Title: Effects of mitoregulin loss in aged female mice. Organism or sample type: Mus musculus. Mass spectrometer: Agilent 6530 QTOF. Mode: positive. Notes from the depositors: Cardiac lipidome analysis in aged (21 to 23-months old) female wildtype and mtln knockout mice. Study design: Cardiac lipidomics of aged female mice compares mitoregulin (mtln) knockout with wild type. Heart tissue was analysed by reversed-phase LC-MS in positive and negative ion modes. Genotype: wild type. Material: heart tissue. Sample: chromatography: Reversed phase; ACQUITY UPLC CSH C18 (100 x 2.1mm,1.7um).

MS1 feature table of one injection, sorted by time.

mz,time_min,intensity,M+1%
1499.067,13.43,1.8e3,90
960.808,13.44,1.3e4,65
1680.433,13.44,9.3e3,124
1059.912,13.46,2.4e3,47
330.335,13.47,2.3e3,-
1048.831,13.47,1.7e3,-
217.105,13.48,5.7e3,-
861.751,13.48,3.2e3,-
317.325,13.48,1.8e3,-
914.802,13.49,7.1e3,57
855.739,13.50,3.5e3,58
1040.786,13.50,3.0e3,79
194.118,13.50,2.9e3,-
330.334,13.50,2.3e3,-
187.059,13.50,2.1e3,-
300.146,13.50,1.8e3,-
940.813,13.54,8.9e3,-
906.748,13.54,6.8e3,-
881.751,13.54,5.4e3,-
792.608,13.54,1.6e3,-
187.061,13.55,2.1e3,-
939.805,13.57,7.1e3,-
941.817,13.57,5.5e3,-
986.872,13.57,4.8e3,-
1066.800,13.57,4.0e3,71
196.128,13.57,1.8e3,-
1351.358,13.59,2.2e3,-
782.714,13.59,1.7e3,-
212.149,13.60,1.6e3,-
1000.831,13.61,1.7e4,66
917.696,13.61,4.1e3,68
1003.834,13.61,2.1e3,-
943.715,13.63,1.8e4,64
979.844,13.63,1.2e4,-
938.803,13.63,7.2e3,-
808.738,13.63,6.1e3,56
256.176,13.63,4.3e3,-
965.828,13.63,2.4e3,-
1004.860,13.65,1.1e4,75
651.034,13.65,3.4e3,94
